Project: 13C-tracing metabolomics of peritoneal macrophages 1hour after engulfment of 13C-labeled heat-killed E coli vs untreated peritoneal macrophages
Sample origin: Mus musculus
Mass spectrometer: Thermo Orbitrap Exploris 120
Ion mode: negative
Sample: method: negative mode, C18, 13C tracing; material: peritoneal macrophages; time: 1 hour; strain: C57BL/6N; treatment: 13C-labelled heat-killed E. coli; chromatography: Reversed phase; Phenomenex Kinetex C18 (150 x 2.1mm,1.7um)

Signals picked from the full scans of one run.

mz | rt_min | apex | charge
731.436 | 3.10 | 1.4e5 | -
819.595 | 3.10 | 1.4e5 | -
816.576 | 3.10 | 1.4e5 | -
505.375 | 3.10 | 1.1e5 | -
127.076 | 3.10 | 1.1e5 | -
487.346 | 3.10 | 1.0e5 | -
443.356 | 3.11 | 3.1e5 | -
587.453 | 3.11 | 2.7e5 | -
67.950 | 3.11 | 1.5e5 | -
563.504 | 3.11 | 1.4e5 | -
536.405 | 3.11 | 1.4e5 | -
420.153 | 3.11 | 1.3e5 | -
70.312 | 3.11 | 1.1e5 | -
98.025 | 3.11 | 1.1e5 | -
407.266 | 3.11 | 9.4e4 | -
755.640 | 3.11 | 4.2e5 | 1
317.225 | 3.11 | 3.8e5 | -
390.329 | 3.11 | 1.1e5 | -
119.976 | 3.11 | 9.6e4 | -
79.957 | 3.12 | 3.2e5 | -
849.598 | 3.12 | 1.4e5 | -
344.175 | 3.12 | 1.3e5 | -
269.103 | 3.12 | 9.6e4 | -
235.112 | 3.12 | 9.5e4 | -
459.351 | 3.12 | 2.6e5 | -
534.354 | 3.12 | 2.0e5 | -
328.184 | 3.12 | 1.4e5 | -
579.358 | 3.13 | 1.7e5 | -
192.083 | 3.13 | 9.9e4 | -
409.163 | 3.14 | 1.0e5 | -
160.038 | 3.14 | 9.8e4 | -
175.061 | 3.14 | 9.7e4 | -
83.025 | 3.14 | 4.8e5 | -
460.354 | 3.14 | 1.0e5 | -
331.140 | 3.14 | 1.0e5 | -
389.326 | 3.14 | 5.2e5 | -
762.585 | 3.14 | 3.3e5 | -
611.384 | 3.14 | 2.7e5 | -
744.549 | 3.14 | 2.0e5 | -
501.398 | 3.14 | 1.3e5 | -
